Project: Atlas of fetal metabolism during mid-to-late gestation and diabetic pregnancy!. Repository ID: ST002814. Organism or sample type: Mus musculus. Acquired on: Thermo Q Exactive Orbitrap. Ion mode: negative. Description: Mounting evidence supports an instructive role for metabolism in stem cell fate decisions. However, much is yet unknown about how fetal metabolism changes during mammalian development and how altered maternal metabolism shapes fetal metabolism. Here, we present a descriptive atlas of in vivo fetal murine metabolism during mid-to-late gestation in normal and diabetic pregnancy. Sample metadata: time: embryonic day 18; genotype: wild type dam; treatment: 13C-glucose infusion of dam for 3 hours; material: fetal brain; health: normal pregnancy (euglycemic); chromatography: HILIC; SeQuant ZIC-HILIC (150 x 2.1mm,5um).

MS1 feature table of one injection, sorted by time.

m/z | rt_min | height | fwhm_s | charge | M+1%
100.0386 | 12.70 | 1.9e4 | 47 | - | -
708.0663 | 12.70 | 1.5e4 | 23 | - | -
159.1011 | 12.70 | 1.1e4 | 322 | - | -
364.0120 | 12.75 | 5.9e4 | 23 | 1 | 32
386.0062 | 12.75 | 4.6e4 | 40 | - | -
483.9834 | 12.75 | 2.1e4 | 16 | - | -
575.1109 | 12.75 | 1.8e4 | 13 | - | -
127.0747 | 12.75 | 1.5e4 | 515 | - | -
163.0597 | 12.75 | 8.6e3 | 297 | - | -
94.9913 | 12.81 | 1.1e5 | 27 | - | -
198.9528 | 12.81 | 3.1e4 | 259 | - | -
385.9935 | 12.81 | 2.2e4 | 16 | - | -
254.9804 | 12.81 | 1.9e4 | 13 | - | -
184.9507 | 12.81 | 1.9e4 | 57 | - | -
316.8888 | 12.81 | 1.3e4 | 30 | - | -
138.9858 | 12.81 | 1.2e4 | 147 | - | -
407.9880 | 12.81 | 1.1e4 | 13 | - | -
99.0183 | 12.81 | 8.6e3 | 92 | - | -
139.0132 | 12.81 | 8.2e3 | 156 | - | -
272.8819 | 12.86 | 1.0e5 | 26 | - | -
494.1713 | 12.86 | 5.7e4 | 17 | - | -
516.1546 | 12.86 | 5.0e4 | 13 | - | -
196.9017 | 12.86 | 2.5e4 | 50 | - | -
290.8925 | 12.86 | 1.6e4 | 16 | - | -
273.8818 | 12.86 | 1.6e4 | 57 | - | -
115.9190 | 12.86 | 1.4e4 | 26 | - | -
307.0786 | 12.86 | 1.3e4 | 106 | - | -
361.1487 | 12.86 | 1.2e4 | 308 | - | -
309.0512 | 12.86 | 1.1e4 | 13 | - | -
170.9952 | 12.91 | 1.2e5 | 294 | - | -
195.9042 | 12.91 | 1.1e5 | 40 | 1 | 9
112.9356 | 12.91 | 4.1e4 | 20 | - | -
319.0617 | 12.91 | 4.0e4 | 20 | - | -
192.9099 | 12.91 | 3.8e4 | 60 | - | -
118.9252 | 12.91 | 2.4e4 | 81 | - | -
173.0937 | 12.91 | 1.7e4 | 20 | - | -
258.9196 | 12.91 | 1.4e4 | 135 | - | -
411.0875 | 12.91 | 1.3e4 | 13 | - | -
341.1899 | 12.97 | 3.3e4 | 20 | - | -
173.1091 | 12.97 | 2.0e4 | 30 | - | -
195.0495 | 12.97 | 1.5e4 | 60 | - | -
260.1279 | 12.97 | 9.1e3 | 267 | - | -
406.1719 | 12.97 | 8.1e3 | 20 | - | -
369.1959 | 13.03 | 1.4e5 | 20 | 1 | 18
347.2143 | 13.03 | 8.7e4 | 23 | 1 | 17
293.0619 | 13.03 | 8.2e4 | 30 | - | -
384.1904 | 13.03 | 7.3e4 | 26 | 1 | 16
271.0801 | 13.03 | 7.2e4 | 26 | - | -
213.0828 | 13.03 | 6.5e4 | 30 | - | -
229.0605 | 13.03 | 5.5e4 | 30 | - | -
178.0581 | 13.03 | 5.0e4 | 30 | - | -
257.0855 | 13.03 | 4.7e4 | 30 | - | -
174.1003 | 13.03 | 4.6e4 | 30 | - | -
391.1779 | 13.03 | 4.5e4 | 17 | - | -
253.0753 | 13.03 | 4.4e4 | 30 | - | -
173.9559 | 13.03 | 4.2e4 | 149 | - | -
315.0434 | 13.03 | 3.9e4 | 30 | - | -
362.1460 | 13.03 | 3.9e4 | 30 | - | -
232.9232 | 13.03 | 2.9e4 | 117 | - | -
319.0470 | 13.03 | 2.8e4 | 30 | - | -
124.0057 | 13.03 | 2.7e4 | 177 | - | -
521.3246 | 13.03 | 1.9e4 | 17 | - | -
391.1653 | 13.03 | 1.9e4 | 13 | - | -
445.1908 | 13.03 | 1.8e4 | 17 | - | -
176.1130 | 13.03 | 1.6e4 | 23 | - | -
343.0616 | 13.03 | 1.6e4 | 37 | - | -
337.0256 | 13.03 | 1.5e4 | 30 | - | -
475.1606 | 13.03 | 1.4e4 | 23 | - | -
489.1558 | 13.03 | 1.3e4 | 13 | - | -
295.0410 | 13.03 | 1.3e4 | 30 | - | -
467.1732 | 13.03 | 1.3e4 | 20 | - | -
215.0804 | 13.03 | 1.2e4 | 23 | - | -
251.0514 | 13.03 | 1.1e4 | 23 | - | -
145.0602 | 13.03 | 9.6e3 | 82 | - | -
164.0336 | 13.03 | 8.5e3 | 304 | - | -
407.0465 | 13.03 | 8.0e3 | 20 | - | -
235.0774 | 13.08 | 1.0e5 | 30 | 1 | 9
279.0673 | 13.08 | 7.1e4 | 30 | - | -
301.0492 | 13.08 | 5.9e4 | 33 | - | -
295.0320 | 13.08 | 3.3e4 | 30 | - | -
211.0587 | 13.08 | 2.6e4 | 26 | - | -
156.0761 | 13.08 | 2.1e4 | 30 | - | -
251.0929 | 13.08 | 2.1e4 | 27 | - | -
369.1838 | 13.08 | 1.9e4 | 17 | - | -
335.0246 | 13.08 | 1.7e4 | 30 | - | -
293.0496 | 13.08 | 1.4e4 | 27 | - | -
341.0412 | 13.08 | 1.3e4 | 26 | - | -
485.0234 | 13.08 | 1.1e4 | 16 | - | -
222.0831 | 13.08 | 1.1e4 | 23 | - | -
262.0758 | 13.08 | 9.5e3 | 20 | - | -
331.0084 | 13.08 | 9.5e3 | 23 | - | -
317.0226 | 13.08 | 9.5e3 | 23 | - | -
166.0599 | 13.08 | 8.4e3 | 36 | - | -
384.1278 | 13.08 | 8.3e3 | 23 | - | -
309.0268 | 13.08 | 8.2e3 | 20 | - | -
315.0311 | 13.13 | 1.4e4 | 27 | - | -
385.0309 | 13.13 | 8.3e3 | 27 | - | -
154.9456 | 13.19 | 4.6e4 | 153 | - | -
174.9531 | 13.19 | 2.7e4 | 145 | - | -
329.0698 | 13.19 | 1.3e4 | 20 | - | -
317.8723 | 13.24 | 2.0e4 | 27 | - | -
152.9253 | 13.24 | 2.0e4 | 257 | - | -
182.9755 | 13.24 | 1.9e4 | 85 | - | -
194.9446 | 13.24 | 1.6e4 | 82 | - | -
188.0913 | 13.24 | 1.0e4 | 315 | - | -
125.0591 | 13.24 | 9.1e3 | 305 | - | -
182.9336 | 13.30 | 4.3e4 | 48 | - | -
153.0652 | 13.30 | 2.3e4 | 27 | - | -
240.8694 | 13.30 | 1.2e4 | 194 | - | -
234.8707 | 13.30 | 8.8e3 | 101 | - | -
220.9348 | 13.35 | 1.7e4 | 163 | - | -
238.8687 | 13.35 | 9.6e3 | 135 | - | -
276.9308 | 13.41 | 1.3e4 | 117 | - | -
235.1801 | 13.41 | 9.2e3 | 311 | - | -
328.0567 | 13.47 | 1.0e4 | 156 | - | -
129.9985 | 13.47 | 9.8e3 | 325 | - | -
449.1026 | 13.53 | 1.7e5 | 21 | 1 | 29
94.9913 | 13.53 | 1.6e5 | 40 | - | -
224.0475 | 13.53 | 3.8e4 | 21 | - | -
471.0849 | 13.53 | 3.1e4 | 17 | - | -
298.9120 | 13.53 | 1.6e4 | 160 | - | -
260.8910 | 13.53 | 8.0e3 | 147 | - | -
209.1003 | 13.58 | 3.8e4 | 24 | - | -
308.0561 | 13.58 | 3.8e4 | 243 | - | -
192.9180 | 13.58 | 2.2e4 | 260 | - | -
184.9508 | 13.58 | 1.7e4 | 119 | - | -
180.9507 | 13.58 | 1.6e4 | 201 | - | -
216.9269 | 13.58 | 1.5e4 | 110 | - | -
174.9163 | 13.58 | 1.2e4 | 288 | - | -
249.0931 | 13.58 | 9.7e3 | 21 | - | -
158.9423 | 13.64 | 5.8e4 | 305 | - | -
118.9498 | 13.64 | 5.2e4 | 260 | - | -
176.9404 | 13.64 | 4.1e4 | 288 | - | -
136.9479 | 13.64 | 3.2e4 | 243 | - | -
258.8904 | 13.64 | 1.4e4 | 288 | - | -
208.9333 | 13.64 | 8.8e3 | 154 | - | -
320.8935 | 13.64 | 8.4e3 | 105 | - | -
72.0075 | 13.64 | 8.0e3 | 35 | - | -
136.9604 | 13.70 | 3.0e4 | 260 | - | -
236.9201 | 13.70 | 8.7e3 | 181 | - | -
180.9877 | 13.70 | 8.7e3 | 28 | - | -
248.0787 | 13.70 | 8.0e3 | 51 | - | -
182.9553 | 13.76 | 6.4e4 | 383 | - | -
286.0119 | 13.76 | 2.3e4 | 239 | - | -
242.9125 | 13.76 | 1.1e4 | 281 | - | -
182.9415 | 13.76 | 1.1e4 | 83 | - | -
167.9426 | 13.76 | 1.1e4 | 181 | - | -
238.9091 | 13.76 | 8.6e3 | 88 | - | -
471.9591 | 13.88 | 1.8e4 | 28 | - | -
138.9305 | 13.88 | 1.7e4 | 28 | - | -
378.8410 | 13.88 | 1.5e4 | 28 | - | -
146.9192 | 13.88 | 1.1e4 | 21 | - | -
388.8182 | 13.88 | 1.1e4 | 25 | - | -
298.8281 | 13.88 | 1.1e4 | 18 | - | -
260.8724 | 13.93 | 1.8e5 | 25 | - | -
118.9405 | 13.93 | 1.0e5 | 25 | - | -
282.8543 | 13.93 | 6.4e4 | 25 | - | -
300.8522 | 13.93 | 2.8e4 | 28 | - | -
322.8466 | 13.93 | 2.4e4 | 28 | - | -
358.8486 | 13.93 | 2.4e4 | 25 | - | -
280.8592 | 13.93 | 1.7e4 | 25 | - | -
380.8303 | 13.93 | 1.6e4 | 35 | - | -
340.8448 | 13.93 | 1.6e4 | 14 | - | -
276.8461 | 13.93 | 1.6e4 | 25 | - | -
240.8946 | 13.93 | 1.5e4 | 25 | - | -
278.8703 | 13.93 | 1.4e4 | 25 | - | -
294.8477 | 13.93 | 1.1e4 | 18 | - | -
320.8515 | 13.93 | 1.0e4 | 14 | - | -
402.8123 | 13.93 | 9.5e3 | 25 | - | -
183.0283 | 13.99 | 4.8e4 | 21 | - | -
182.9296 | 13.99 | 3.1e4 | 63 | - | -
185.0264 | 13.99 | 1.6e4 | 237 | - | -
182.9356 | 14.05 | 5.1e4 | 66 | - | -
182.8952 | 14.05 | 2.9e4 | 32 | - | -
182.9978 | 14.05 | 2.5e4 | 25 | - | -
139.0053 | 14.05 | 1.9e4 | 304 | - | -
94.9687 | 14.05 | 8.9e3 | 195 | - | -
186.9319 | 14.23 | 9.0e3 | 140 | - | -
158.9237 | 14.29 | 1.5e5 | 28 | - | -
362.8202 | 14.29 | 4.6e4 | 28 | - | -
178.9137 | 14.29 | 3.8e4 | 28 | - | -
358.8362 | 14.29 | 3.2e4 | 46 | - | -
380.8179 | 14.29 | 2.3e4 | 28 | - | -
384.8020 | 14.29 | 1.6e4 | 28 | - | -
438.8148 | 14.29 | 1.3e4 | 25 | - | -
529.9418 | 14.29 | 1.1e4 | 18 | - | -
360.8247 | 14.29 | 1.0e4 | 28 | - | -
356.8030 | 14.29 | 8.9e3 | 14 | - | -
460.7967 | 14.29 | 8.6e3 | 18 | - | -
340.8380 | 14.35 | 1.3e5 | 28 | - | -
194.9387 | 14.35 | 1.5e4 | 274 | - | -
320.8607 | 14.35 | 1.3e4 | 32 | - | -
402.7995 | 14.35 | 1.1e4 | 21 | - | -
254.2476 | 14.35 | 8.8e3 | 315 | - | -
218.8969 | 14.35 | 8.7e3 | 67 | - | -
237.8698 | 14.35 | 8.7e3 | 142 | - | -
178.9016 | 14.40 | 1.6e4 | 325 | - | -
551.9264 | 14.40 | 1.4e4 | 18 | - | -
186.9028 | 14.40 | 1.1e4 | 25 | - | -
229.8880 | 14.40 | 1.1e4 | 14 | - | -
166.0454 | 14.40 | 8.8e3 | 298 | - | -
356.8124 | 14.40 | 8.6e3 | 18 | - | -
166.0760 | 14.40 | 8.0e3 | 202 | - | -
174.9454 | 14.47 | 2.3e4 | 180 | - | -
144.9142 | 14.47 | 8.9e3 | 25 | - | -
288.8854 | 14.47 | 8.7e3 | 78 | - | -
182.9369 | 14.52 | 3.9e4 | 28 | - | -
123.9447 | 14.52 | 1.3e4 | 91 | - | -
182.8976 | 14.64 | 4.1e4 | 50 | - | -
133.0166 | 14.64 | 8.8e3 | 261 | - | -
106.9420 | 14.64 | 8.2e3 | 106 | - | -
235.9522 | 14.70 | 2.3e4 | 199 | - | -
297.1516 | 14.70 | 1.3e4 | 319 | - | -
240.8883 | 14.70 | 9.2e3 | 278 | - | -
184.9364 | 14.76 | 2.0e4 | 139 | - | -
182.9462 | 14.76 | 1.8e4 | 63 | - | -
307.9938 | 14.76 | 1.3e4 | 195 | - | -
166.0600 | 14.76 | 1.0e4 | 67 | - | -
182.9797 | 14.82 | 1.8e4 | 39 | - | -
398.8223 | 14.88 | 8.2e4 | 25 | - | -
183.0275 | 14.88 | 4.2e4 | 56 | - | -
209.8916 | 14.88 | 3.0e4 | 25 | - | -
198.9073 | 14.88 | 1.9e4 | 18 | - | -
420.8042 | 14.88 | 1.6e4 | 25 | - | -
420.7916 | 14.88 | 1.4e4 | 18 | - | -
196.9271 | 14.88 | 1.3e4 | 233 | - | -
438.8016 | 14.88 | 1.0e4 | 56 | - | -
330.9119 | 14.94 | 1.2e4 | 292 | - | -
282.9046 | 14.94 | 1.0e4 | 251 | - | -
99.0065 | 14.94 | 9.8e3 | 102 | - | -
215.0458 | 15.06 | 1.8e4 | 298 | - | -
172.9749 | 15.11 | 1.8e4 | 265 | - | -
238.9472 | 15.11 | 1.5e4 | 275 | - | -
150.9364 | 15.17 | 8.7e3 | 231 | - | -
290.0156 | 15.23 | 1.9e4 | 264 | - | -
76.9897 | 15.23 | 1.2e4 | 318 | - | -
83.9925 | 15.23 | 1.0e4 | 304 | - | -
408.8887 | 15.23 | 8.1e3 | 60 | - | -
182.8953 | 15.28 | 3.0e4 | 49 | - | -
184.9509 | 15.28 | 1.7e4 | 56 | - | -
182.9272 | 15.28 | 1.2e4 | 21 | - | -
152.9695 | 15.28 | 9.9e3 | 254 | - | -
250.0354 | 15.35 | 7.7e4 | 308 | - | -
172.9157 | 15.35 | 1.2e4 | 261 | - | -
266.0368 | 15.35 | 8.8e3 | 210 | - | -
206.0452 | 15.41 | 9.2e4 | 311 | - | -
183.0297 | 15.41 | 3.7e4 | 32 | - | -
174.9395 | 15.41 | 8.0e3 | 189 | - | -
214.9322 | 15.46 | 1.6e4 | 275 | - | -
248.0786 | 15.46 | 9.6e3 | 118 | - | -
99.0069 | 15.46 | 9.4e3 | 70 | - | -
355.0960 | 15.46 | 8.3e3 | 230 | - | -
148.9601 | 15.64 | 2.8e4 | 254 | - | -
156.9380 | 15.70 | 1.2e4 | 268 | - | -
182.9978 | 15.75 | 1.8e4 | 21 | - | -
123.9447 | 15.75 | 1.4e4 | 35 | - | -
75.9930 | 15.82 | 1.0e4 | 302 | - | -
377.1402 | 15.93 | 9.5e3 | 260 | - | -
328.8859 | 15.99 | 9.3e3 | 153 | - | -
140.9638 | 16.04 | 1.2e5 | 298 | - | -
392.8614 | 16.04 | 1.5e4 | 177 | - | -
266.0093 | 16.04 | 9.0e3 | 254 | - | -
330.9981 | 16.04 | 8.5e3 | 239 | - | -
280.9041 | 16.10 | 2.1e4 | 278 | - | -
182.9458 | 16.10 | 2.0e4 | 49 | - | -
315.8837 | 16.10 | 1.0e4 | 205 | - | -
334.0412 | 16.10 | 9.2e3 | 251 | - | -
274.9174 | 16.10 | 8.9e3 | 181 | - | -
212.9489 | 16.16 | 1.9e4 | 149 | - | -
407.8997 | 16.16 | 1.2e4 | 217 | - | -
330.9202 | 16.16 | 1.0e4 | 195 | - | -
354.0403 | 16.16 | 8.3e3 | 135 | - | -
268.0699 | 16.21 | 3.6e4 | 263 | - | -
132.9826 | 16.21 | 2.3e4 | 254 | - | -
216.9142 | 16.21 | 1.1e4 | 285 | - | -
240.0210 | 16.21 | 8.5e3 | 240 | - | -
182.9297 | 16.27 | 3.4e4 | 72 | - | -
158.9743 | 16.27 | 2.6e4 | 298 | - | -
184.9876 | 16.27 | 1.5e4 | 76 | - | -
182.9813 | 16.27 | 1.3e4 | 59 | - | -
270.8917 | 16.27 | 1.1e4 | 167 | - | -
272.9154 | 16.27 | 9.7e3 | 157 | - | -
330.0075 | 16.27 | 8.9e3 | 258 | - | -
123.9447 | 16.33 | 3.1e4 | 24 | - | -
406.9003 | 16.39 | 4.9e4 | 227 | - | -
183.0297 | 16.39 | 3.7e4 | 35 | - | -
234.9312 | 16.39 | 1.6e4 | 233 | - | -
314.8845 | 16.45 | 5.6e4 | 202 | - | -
188.9529 | 16.45 | 1.6e4 | 223 | - | -
256.9146 | 16.45 | 9.4e3 | 191 | - | -
430.8705 | 16.45 | 8.8e3 | 170 | - | -
328.9234 | 16.50 | 1.2e5 | 213 | 1 | 16
332.8945 | 16.50 | 2.6e4 | 184 | - | -
255.9173 | 16.50 | 1.3e4 | 215 | - | -
284.0473 | 16.50 | 1.1e4 | 251 | - | -
190.9172 | 16.50 | 1.0e4 | 268 | - | -
182.9372 | 16.56 | 3.5e4 | 18 | - | -
372.8743 | 16.56 | 1.4e4 | 181 | - | -
185.0552 | 16.56 | 8.5e3 | 83 | - | -
254.9178 | 16.62 | 1.1e5 | 219 | - | -
154.9580 | 16.62 | 4.2e4 | 216 | - | -
312.9090 | 16.62 | 1.2e4 | 132 | - | -
356.8655 | 16.62 | 1.0e4 | 195 | - | -
232.9356 | 16.62 | 9.3e3 | 174 | - | -
366.0456 | 16.62 | 9.0e3 | 72 | - | -
250.9464 | 16.67 | 1.8e5 | 202 | - | -
172.9687 | 16.67 | 1.7e5 | 215 | - | -
156.9414 | 16.67 | 1.3e5 | 295 | - | -
184.9364 | 16.67 | 2.1e4 | 142 | - | -
251.9459 | 16.67 | 2.0e4 | 188 | - | -
305.9928 | 16.67 | 1.5e4 | 268 | - | -
232.9482 | 16.67 | 1.4e4 | 128 | - | -
165.9416 | 16.67 | 1.3e4 | 305 | - | -
234.9248 | 16.67 | 1.2e4 | 213 | - | -
256.8892 | 16.67 | 1.2e4 | 248 | - | -
174.9728 | 16.67 | 9.1e3 | 244 | - | -
173.9684 | 16.67 | 9.1e3 | 191 | - | -
154.9705 | 16.74 | 2.5e4 | 156 | - | -
276.9249 | 16.74 | 1.2e4 | 167 | - | -
447.9937 | 16.74 | 1.1e4 | 198 | - | -
292.9149 | 16.79 | 1.5e4 | 96 | - | -
210.9247 | 16.79 | 8.1e3 | 142 | - | -
288.0690 | 16.85 | 1.5e4 | 201 | - | -
156.9471 | 16.85 | 1.4e4 | 216 | - | -
414.8429 | 16.85 | 1.3e4 | 201 | - | -
87.0184 | 16.85 | 1.0e4 | 292 | - | -
146.9643 | 16.85 | 9.2e3 | 28 | - | -
253.0851 | 16.91 | 9.4e3 | 265 | - | -
354.8768 | 16.96 | 4.0e4 | 201 | - | -
182.9786 | 16.96 | 2.0e4 | 41 | - | -
182.9432 | 16.96 | 1.8e4 | 35 | - | -
254.9298 | 16.96 | 1.5e4 | 131 | - | -
252.9423 | 17.02 | 2.1e4 | 187 | - | -
198.9479 | 17.02 | 1.3e4 | 184 | - | -
138.9812 | 17.02 | 9.8e3 | 194 | - | -
268.9190 | 17.02 | 8.0e3 | 118 | - | -
152.9818 | 17.08 | 2.3e4 | 195 | - | -
141.9647 | 17.08 | 1.7e4 | 288 | - | -
299.8621 | 17.08 | 1.1e4 | 24 | - | -
142.9614 | 17.14 | 1.9e4 | 292 | - | -
336.8663 | 17.20 | 1.9e4 | 215 | - | -
262.1435 | 17.20 | 8.4e3 | 114 | - | -
370.8911 | 17.20 | 8.1e3 | 128 | - | -
156.9066 | 17.25 | 2.2e4 | 45 | - | -
238.8900 | 17.31 | 1.1e4 | 27 | - | -
440.0047 | 17.31 | 9.1e3 | 219 | - | -
189.9570 | 17.36 | 1.8e4 | 285 | - | -
192.9743 | 17.36 | 1.7e4 | 177 | - | -
184.9855 | 17.36 | 1.2e4 | 65 | - | -
194.9508 | 17.42 | 1.1e5 | 201 | - | -
294.9101 | 17.42 | 3.7e4 | 166 | - | -
118.0073 | 17.42 | 1.4e4 | 247 | - | -
376.8592 | 17.48 | 3.1e4 | 155 | - | -
272.0175 | 17.48 | 2.7e4 | 302 | - | -
296.8809 | 17.48 | 1.4e4 | 148 | - | -
224.9464 | 17.48 | 1.2e4 | 282 | - | -
231.9138 | 17.48 | 9.9e3 | 205 | - | -
304.9188 | 17.48 | 9.0e3 | 208 | - | -
120.9948 | 17.48 | 8.8e3 | 187 | - | -
182.9814 | 17.48 | 8.6e3 | 14 | - | -
180.9565 | 17.54 | 1.1e5 | 285 | - | -
276.9000 | 17.54 | 1.9e4 | 187 | - | -
194.9629 | 17.54 | 1.4e4 | 121 | - | -
229.9495 | 17.54 | 1.1e4 | 48 | - | -
182.9945 | 17.54 | 1.0e4 | 14 | - | -
306.8959 | 17.59 | 2.7e4 | 65 | - | -
258.9467 | 17.59 | 1.7e4 | 100 | - | -
227.9144 | 17.59 | 1.3e4 | 38 | - | -
320.8889 | 17.59 | 1.2e4 | 152 | - | -
99.0071 | 17.59 | 8.9e3 | 35 | - | -
290.0279 | 17.65 | 4.6e4 | 282 | - | -
288.8938 | 17.65 | 1.6e4 | 191 | - | -
300.9030 | 17.65 | 1.5e4 | 135 | - | -
346.8755 | 17.65 | 1.2e4 | 59 | - | -
196.9397 | 17.65 | 8.2e3 | 201 | - | -
222.9136 | 17.71 | 1.0e5 | 272 | - | -
234.9434 | 17.71 | 4.5e4 | 76 | - | -
316.8918 | 17.71 | 2.1e4 | 59 | - | -
342.8711 | 17.71 | 1.7e4 | 62 | - | -
344.8510 | 17.71 | 1.3e4 | 52 | - | -
234.9557 | 17.71 | 1.1e4 | 72 | - | -
296.8989 | 17.71 | 9.2e3 | 24 | - | -
346.8431 | 17.71 | 9.0e3 | 37 | - | -
209.0892 | 17.71 | 8.6e3 | 295 | - | -
208.9521 | 17.71 | 8.5e3 | 135 | - | -
246.9285 | 17.77 | 1.1e5 | 62 | 1 | 15
312.0097 | 17.77 | 6.4e4 | 69 | - | -
247.9107 | 17.77 | 1.9e4 | 35 | - | -
200.9401 | 17.77 | 1.6e4 | 302 | - | -
355.9993 | 17.77 | 1.4e4 | 48 | - | -
282.9043 | 17.77 | 1.3e4 | 28 | - | -
382.8633 | 17.77 | 1.2e4 | 35 | - | -
294.9223 | 17.77 | 9.0e3 | 93 | - | -
166.0601 | 17.77 | 8.1e3 | 48 | - | -
288.8854 | 17.82 | 2.3e4 | 52 | - | -
206.9359 | 17.82 | 1.8e4 | 275 | - | -
181.9571 | 17.82 | 1.6e4 | 268 | - | -
460.8406 | 17.82 | 1.4e4 | 52 | - | -
300.9152 | 17.88 | 3.6e4 | 48 | - | -
426.8527 | 17.88 | 2.1e4 | 45 | - | -
